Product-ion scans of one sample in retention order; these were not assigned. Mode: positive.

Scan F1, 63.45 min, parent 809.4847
strong (>30%): 417.410 435.419
medium (5-30%): 183.998 339.967 684.695 749.534 750.531 792.473
weak (<5%): 625.548 626.636 685.691 791.679

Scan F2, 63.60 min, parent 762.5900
strong (>30%): 184.008
medium (5-30%): 184.999 186.012 577.531 621.577

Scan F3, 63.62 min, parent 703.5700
strong (>30%): 184.026
medium (5-30%): 364.219 365.250 685.607
weak (<5%): 339.280 340.265

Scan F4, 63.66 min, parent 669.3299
strong (>30%): 295.230 650.702 652.084
medium (5-30%): 277.298 339.968 545.543
weak (<5%): 311.236 544.535

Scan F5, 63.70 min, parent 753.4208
strong (>30%): 361.294 379.338 392.283 393.257 735.751 736.485
medium (5-30%): 339.973 362.232 364.232 365.249 390.285 578.561 612.544
weak (<5%): 253.982 389.313 454.447 480.467 482.508 496.500 536.592 709.562 710.582 734.694

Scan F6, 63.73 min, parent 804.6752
strong (>30%): 184.020
medium (5-30%): 533.472 549.522 605.555
weak (<5%): 184.846 505.523 619.690 663.627 745.508 787.766

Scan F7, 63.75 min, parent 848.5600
strong (>30%): 183.985 474.493 491.584 492.505
medium (5-30%): 184.996 321.938 473.490 549.482 551.553 575.483 577.604 663.689 747.552 829.647 830.590 831.561
weak (<5%): 323.073 563.556 576.589 603.575 707.668 789.616

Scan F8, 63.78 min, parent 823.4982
strong (>30%): 184.006 431.448 449.457
medium (5-30%): 292.331 339.882 523.495 524.615 549.485 550.475 551.572 552.534 577.607 578.516 642.683 643.783 682.683 763.654 764.664 805.867 806.558
weak (<5%): 185.026 293.314 485.324 638.643 804.673

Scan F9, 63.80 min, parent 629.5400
strong (>30%): 341.288 342.282
medium (5-30%): 267.231 271.226 289.208 343.289 345.252
weak (<5%): 189.084 327.250 555.537 611.574 612.613

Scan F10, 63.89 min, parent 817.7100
strong (>30%): 184.026
medium (5-30%): 184.995 632.610 676.779 758.617 759.575 799.775 800.737

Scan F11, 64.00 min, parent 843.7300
strong (>30%): 183.983 825.710
medium (5-30%): 459.239 505.270 506.201 658.692 784.636 785.632 826.770 843.737
weak (<5%): 184.904 522.498 729.606

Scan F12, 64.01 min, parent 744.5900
strong (>30%): 184.072
medium (5-30%): 184.047 184.058 184.085 184.098
weak (<5%): 184.016 184.120 184.136 377.810 654.734 742.967

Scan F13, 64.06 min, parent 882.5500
strong (>30%): 184.072
weak (<5%): 455.193

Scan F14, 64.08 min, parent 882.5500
strong (>30%): 508.539 865.583
medium (5-30%): 184.027 507.534 864.889
weak (<5%): 622.520

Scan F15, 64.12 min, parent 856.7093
strong (>30%): 184.000
medium (5-30%): 769.545 839.720
weak (<5%): 601.659 715.793 797.572 838.978

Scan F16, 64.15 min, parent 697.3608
strong (>30%): 323.307 679.714 680.349
medium (5-30%): 305.239 311.333 339.982 573.537 599.547 678.748

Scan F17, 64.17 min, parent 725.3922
strong (>30%): 351.338 362.250 364.260 365.258 666.521 707.748 708.490
medium (5-30%): 333.388 339.969 361.329 601.541 627.641 682.535 706.769
weak (<5%): 542.497

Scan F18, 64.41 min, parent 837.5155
strong (>30%): 445.482 463.477
medium (5-30%): 339.997 652.592 778.682 820.540
weak (<5%): 819.908

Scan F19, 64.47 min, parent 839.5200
strong (>30%): 445.474 446.473 447.477 463.468 464.496 465.482 654.542 780.677
medium (5-30%): 339.971 341.073 341.959 658.752 659.663 779.639 821.963 822.619
weak (<5%): 565.643 566.591 653.545 676.675 677.831 754.592

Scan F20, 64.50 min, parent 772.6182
strong (>30%): 183.998
medium (5-30%): 631.601 729.499
weak (<5%): 460.203 504.331 517.435 518.529 543.484 544.521 572.588 713.448

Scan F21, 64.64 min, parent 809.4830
strong (>30%): 184.017 417.427 435.427 538.495 749.527 750.523 792.495
medium (5-30%): 340.002 510.457 535.501 536.542 537.525 549.533 550.555 552.592 564.627 625.632 626.542 628.703 629.650 684.712 685.684 751.561 791.802
weak (<5%): 185.030 509.521 522.552 523.570 551.563 563.571 578.554 647.660 668.562

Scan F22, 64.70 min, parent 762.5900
strong (>30%): 184.006 577.547
medium (5-30%): 185.001 185.994
weak (<5%): 378.267 621.604

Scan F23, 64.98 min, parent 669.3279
strong (>30%): 295.257 652.094
medium (5-30%): 277.338 340.060 650.694
weak (<5%): 283.241 311.352 544.567 545.639

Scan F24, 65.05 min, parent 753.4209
strong (>30%): 361.313 379.350 392.273 393.265 735.549 736.383
medium (5-30%): 339.967 362.277 364.231 365.245 389.243 390.350 612.583 694.516 709.560 710.643
weak (<5%): 391.364 629.703

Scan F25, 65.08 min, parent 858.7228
strong (>30%): 184.019
medium (5-30%): 184.940 282.976 577.593 599.587 696.801 717.723 841.830
weak (<5%): 673.598 771.626 840.860

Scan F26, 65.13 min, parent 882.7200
strong (>30%): 535.532 865.741
medium (5-30%): 184.046 282.998 287.064 549.538 561.507 563.593 583.501 597.492 609.602 611.574 622.570 623.526 625.552 637.595 795.632 823.773 847.785
weak (<5%): 295.236 313.313 369.199 601.628 621.526 796.755 822.676

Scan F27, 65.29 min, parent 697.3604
strong (>30%): 323.269 680.167
medium (5-30%): 305.256 339.985 599.572 678.782
weak (<5%): 311.314 573.514

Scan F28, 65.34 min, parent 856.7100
strong (>30%): 184.009
medium (5-30%): 523.523 535.515 537.572 583.539 597.623 611.485 769.503 770.534 797.653 839.761
weak (<5%): 509.547 589.558 599.575 603.661 715.797 796.767 838.784

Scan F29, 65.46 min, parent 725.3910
strong (>30%): 351.340 362.241 364.244 365.228 666.518 706.787 707.675 708.361
medium (5-30%): 333.303 339.983 361.226 601.594 627.657 681.576 682.594
weak (<5%): 267.238

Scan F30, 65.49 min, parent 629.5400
strong (>30%): 341.290 342.279
medium (5-30%): 267.241 271.301 289.284 343.279 345.257
weak (<5%): 163.079 555.549 611.597

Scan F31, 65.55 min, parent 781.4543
strong (>30%): 389.388 407.403 510.495 524.514 536.483
medium (5-30%): 184.068 339.999 392.291 393.270 421.338 481.480 482.439 495.433 496.503 507.451 508.467 509.456 521.505 522.453 523.473 535.501 537.594 538.580 549.527 550.558 563.602 564.544 578.638 627.528 640.651 656.769 721.546 722.529 723.554 763.886 764.689

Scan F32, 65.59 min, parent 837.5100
strong (>30%): 445.474 463.452 652.569 778.637
medium (5-30%): 184.008 339.953 537.478 538.462 563.580 564.494 565.512 566.578 583.562 651.516 777.600 819.797 820.587
weak (<5%): 549.622 550.527 551.561 552.576 555.522 577.676 578.589 581.601 653.528 654.563 781.827 818.888

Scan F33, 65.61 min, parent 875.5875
strong (>30%): 501.544 519.534
medium (5-30%): 322.001 546.599 575.600 576.661 603.663 604.574 618.644 619.619 647.549 690.723 858.006 858.731
weak (<5%): 417.509 571.471 577.606 578.595 593.612 601.642 602.716 621.544 646.620 734.713 744.711 758.617

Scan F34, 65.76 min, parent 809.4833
strong (>30%): 183.983 417.500 435.440 749.514 750.523
medium (5-30%): 185.017 339.928 524.536 535.471 536.521 537.507 538.551 549.542 550.521 551.495 552.552 564.504 625.607 626.623 628.636 629.705 684.735 685.745 791.806 792.619
weak (<5%): 509.513 510.505 523.574 553.483 563.590 647.647 668.591 790.706

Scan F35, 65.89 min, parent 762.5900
strong (>30%): 184.024 577.540
medium (5-30%): 185.002 186.011
weak (<5%): 378.272 621.592

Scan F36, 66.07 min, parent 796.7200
strong (>30%): 496.479 497.483 522.504 523.498 524.499 525.494 550.530 551.510
medium (5-30%): 184.024 495.476 521.490 549.519 578.575 579.551 655.632 779.722
weak (<5%): 552.205 577.560 737.580

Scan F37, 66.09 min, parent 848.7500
strong (>30%): 548.520 549.505 575.553 576.544 577.534 831.779
medium (5-30%): 547.519 550.495 551.518 602.546 603.562 604.565 605.567 830.774
weak (<5%): 578.555

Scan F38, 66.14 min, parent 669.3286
strong (>30%): 295.271 650.725 651.705 652.338
medium (5-30%): 277.297 283.298 311.310 339.968 544.589 545.640
weak (<5%): 613.467

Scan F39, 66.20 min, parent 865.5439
strong (>30%): 473.520 491.513
medium (5-30%): 339.971 806.669 848.601
weak (<5%): 847.765

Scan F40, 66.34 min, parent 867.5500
strong (>30%): 473.503 474.539 475.504 491.529 492.520 493.538 782.576
medium (5-30%): 339.959 341.962 807.714 808.737 849.632 850.498
weak (<5%): 340.970 510.945

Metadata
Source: Homo sapiens
MS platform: LTQ Orbitrap Velos
Preparation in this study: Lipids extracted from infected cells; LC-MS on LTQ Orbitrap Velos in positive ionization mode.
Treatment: icSARS-CoV delta ORF6 mutant infection
Dose: MOI 5
Method: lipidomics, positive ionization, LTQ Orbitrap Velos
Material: cells
Time: 60 h post-infection
Strain: 2B4
Study: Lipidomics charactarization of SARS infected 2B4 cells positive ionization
